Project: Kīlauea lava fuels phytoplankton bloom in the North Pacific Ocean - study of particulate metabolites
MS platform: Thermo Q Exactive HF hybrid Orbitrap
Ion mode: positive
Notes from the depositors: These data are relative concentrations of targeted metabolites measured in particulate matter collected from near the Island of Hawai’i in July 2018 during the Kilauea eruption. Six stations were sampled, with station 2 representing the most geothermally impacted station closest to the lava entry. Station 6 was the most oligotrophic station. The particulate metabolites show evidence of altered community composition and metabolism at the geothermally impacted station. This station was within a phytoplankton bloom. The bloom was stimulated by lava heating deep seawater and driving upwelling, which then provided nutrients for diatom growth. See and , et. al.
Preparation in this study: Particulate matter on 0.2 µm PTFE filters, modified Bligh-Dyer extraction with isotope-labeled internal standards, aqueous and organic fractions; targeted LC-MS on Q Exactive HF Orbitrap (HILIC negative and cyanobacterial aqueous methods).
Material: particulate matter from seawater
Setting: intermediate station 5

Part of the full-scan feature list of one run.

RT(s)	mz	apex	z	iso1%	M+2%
766	172.9563	3.9e5	1	6	-
766	199.9880	3.4e5	-	-	-
767	124.0413	8.5e4	-	-	-
767	111.5379	4.0e4	-	-	-
767	102.0274	4.8e4	-	-	-
768	111.0205	4.5e5	-	-	-
768	103.9558	2.2e5	-	-	-
769	111.5379	4.5e4	-	-	-
769	144.9950	3.9e4	-	-	-
769	222.6120	4.4e4	-	-	-
769	222.6105	5.0e4	-	-	-
771	111.0205	4.4e5	-	-	-
771	111.5222	5.0e4	-	-	-
771	102.0416	5.4e4	-	-	-
772	474.3133	1.1e5	1	32	-
772	188.5633	8.3e4	-	-	-
772	144.9948	4.6e4	-	-	-
772	122.5570	3.8e4	-	-	-
773	124.0413	6.7e4	-	-	-
773	131.0349	3.5e4	-	-	-
773	111.0205	4.2e5	-	-	-
774	144.9963	3.7e4	-	-	-
775	95.0496	6.7e4	-	-	-
775	124.0412	6.7e4	-	-	-
776	371.3156	5.0e4	-	-	-
776	111.0205	4.1e5	-	-	-
776	156.9906	1.2e5	-	-	-
776	102.0416	5.5e4	-	-	-
776	102.0271	4.9e4	-	-	-
776	122.5570	3.9e4	-	-	-
776	122.5382	3.7e4	-	-	-
776	111.5380	3.4e4	-	-	-
777	197.0201	4.6e4	-	-	-
777	131.0350	3.8e4	-	-	-
779	103.9558	2.2e5	-	-	-
780	111.0205	4.3e5	-	-	-
780	131.0349	3.5e4	-	-	-
781	111.5380	3.4e4	-	-	-
781	95.0496	6.4e4	-	-	-
782	111.0205	4.2e5	-	-	-
782	222.6116	3.8e4	-	-	-
784	175.9131	5.1e4	-	-	-
785	144.9943	5.4e4	-	-	-
785	102.0411	5.3e4	-	-	-
785	122.5562	4.5e4	-	-	-
786	111.0205	4.3e5	-	-	-
786	214.9861	5.5e4	-	-	-
786	222.6115	3.5e4	-	-	-
787	391.2842	3.5e5	1	22	-
787	103.9558	2.3e5	-	-	-
789	111.5380	3.6e4	-	-	-
789	111.0205	4.4e5	-	-	-
789	143.5621	5.0e4	-	-	-
789	131.0350	3.8e4	-	-	-
790	95.0496	7.1e4	-	-	-
790	188.5634	9.3e4	-	-	-
791	197.0200	4.5e4	-	-	-
791	122.5384	3.7e4	-	-	-
792	91.0296	1.4e5	-	-	-
793	156.9906	1.2e5	-	-	-
793	222.6114	4.0e4	-	-	-
793	124.0413	7.3e4	-	-	-
793	217.9787	3.4e4	-	-	-
794	197.0201	4.6e4	-	-	-
794	392.8302	3.4e4	-	-	-
794	111.0205	4.3e5	-	-	-
794	111.5217	4.7e4	-	-	-
796	144.9702	4.3e4	-	-	-
797	183.0099	4.3e4	-	-	-
797	103.9559	2.3e5	-	-	-
797	144.9951	4.7e4	-	-	-
797	122.5568	3.7e4	-	-	-
798	131.5336	3.8e5	-	-	-
798	156.9906	1.2e5	-	-	-
799	394.8274	4.1e4	-	-	-
800	222.6084	3.7e4	-	-	-
800	144.9953	4.6e4	-	-	-
800	102.0412	4.6e4	-	-	-
800	122.5571	3.6e4	-	-	-
802	111.0205	4.5e5	-	-	-
802	222.6095	4.7e4	-	-	-
802	124.0413	7.3e4	-	-	-
802	95.0495	6.4e4	-	-	-
803	156.9906	1.1e5	-	-	-
803	102.0274	4.6e4	-	-	-
803	141.9835	4.8e4	-	-	-
803	197.0199	4.4e4	-	-	-
804	95.0494	5.5e4	-	-	-
804	111.0205	4.1e5	-	-	-
805	124.0413	7.2e4	-	-	-
807	111.5222	3.9e4	-	-	-
807	199.9880	2.7e5	-	-	-
807	205.0171	2.0e5	-	-	-
807	95.0496	6.3e4	-	-	-
808	131.0350	4.6e4	-	-	-
808	111.0206	4.0e5	-	-	-
808	222.6092	4.5e4	-	-	-
809	222.6083	4.2e4	-	-	-
809	102.0422	3.3e4	-	-	-
809	218.9366	5.0e4	-	-	-
810	111.0205	4.1e5	-	-	-
810	103.9559	2.4e5	-	-	-
810	91.0296	1.3e5	-	-	-
810	419.3156	4.8e4	-	-	-
811	131.0350	4.6e4	-	-	-
812	103.9558	2.2e5	-	-	-
812	197.0201	4.7e4	-	-	-
813	207.0175	4.3e4	-	-	-
813	102.0414	3.9e4	-	-	-
813	144.9949	4.5e4	-	-	-
813	111.0205	4.5e5	-	-	-
814	95.5460	3.7e4	-	-	-
814	146.5186	3.4e4	-	-	-
814	131.0350	4.0e4	-	-	-
815	103.9559	2.3e5	-	-	-
815	111.0205	4.0e5	-	-	-
816	124.0412	7.0e4	-	-	-
817	132.0352	5.3e4	-	-	-
817	111.5222	4.4e4	-	-	-
817	111.0206	4.3e5	-	-	-
818	231.8747	1.8e5	-	-	-
818	222.6101	4.4e4	-	-	-
820	124.0429	6.0e4	-	-	-
821	91.0296	1.4e5	-	-	-
822	144.9707	4.6e4	-	-	-
822	102.0274	3.8e4	-	-	-
823	144.9960	5.2e4	-	-	-
823	102.0421	4.2e4	-	-	-
823	122.5384	3.4e4	-	-	-
824	95.0496	5.8e4	-	-	-
825	103.9559	2.5e5	-	-	-
826	111.0205	4.3e5	-	-	-
827	197.0200	3.9e4	-	-	-
827	91.0296	1.3e5	-	-	-
828	494.3196	9.9e4	1	27	-
828	477.2930	9.3e4	1	31	-
829	95.0496	6.4e4	-	-	-
829	111.0205	4.1e5	-	-	-
830	291.9332	4.2e4	-	-	-
830	233.8717	1.9e5	-	-	-
831	111.0205	4.6e5	-	-	-
832	105.0451	1.2e5	-	-	-
832	111.5222	4.6e4	-	-	-
832	222.6087	4.5e4	-	-	-
833	131.0350	4.5e4	-	-	-
833	102.0275	4.0e4	-	-	-
833	144.9964	3.6e4	-	-	-
833	531.4080	8.0e4	1	39	-
834	214.9425	3.5e5	-	-	-
835	111.0205	4.0e5	-	-	-
835	291.8303	1.0e5	-	-	-
838	111.0205	4.3e5	-	-	-
838	91.0296	1.3e5	-	-	-
838	124.0412	7.6e4	-	-	-
839	156.9906	9.6e4	-	-	-
840	222.6084	4.3e4	-	-	-
840	144.9939	4.8e4	-	-	-
840	102.0411	3.5e4	-	-	-
843	509.5043	8.9e4	1	35	-
843	235.8688	6.5e4	-	-	-
843	144.9708	5.3e4	-	-	-
843	102.0275	3.9e4	-	-	-
843	91.0295	1.2e5	-	-	-
843	105.0451	1.2e5	-	-	-
844	197.0199	3.5e4	-	-	-
845	216.9396	2.4e5	-	-	-
846	102.0412	3.5e4	-	-	-
848	111.0205	4.2e5	-	-	-
848	91.0296	1.3e5	-	-	-
848	310.8624	3.9e4	-	-	-
849	537.5356	5.3e4	1	45	-
850	92.0374	4.3e5	-	-	-
850	105.0451	1.2e5	-	-	-
850	216.0963	7.3e4	-	-	-
851	91.0295	1.4e5	-	-	-
851	124.0413	6.6e4	-	-	-
851	111.0205	4.0e5	-	-	-
851	131.0350	3.4e4	-	-	-
852	95.0496	6.3e4	-	-	-
852	144.9708	5.0e4	-	-	-
853	167.5484	3.5e4	-	-	-
854	144.9957	4.4e4	-	-	-
854	222.6081	4.1e4	-	-	-
854	111.0205	3.9e5	-	-	-
855	91.0296	1.2e5	-	-	-
855	131.0350	3.9e4	-	-	-
856	215.9832	8.0e4	-	-	-
857	536.1658	4.3e5	1	36	24
857	519.1392	4.0e4	-	-	-
857	91.0296	1.2e5	-	-	-
857	197.0201	3.5e4	-	-	-
858	156.9906	9.7e4	-	-	-
858	144.9940	5.3e4	-	-	-
859	91.0295	1.2e5	-	-	-
861	91.0296	1.2e5	-	-	-
862	144.9933	4.5e4	-	-	-
862	349.7889	4.1e4	-	-	-
863	91.0296	1.3e5	-	-	-
863	124.0412	7.0e4	-	-	-
863	111.0205	4.0e5	-	-	-
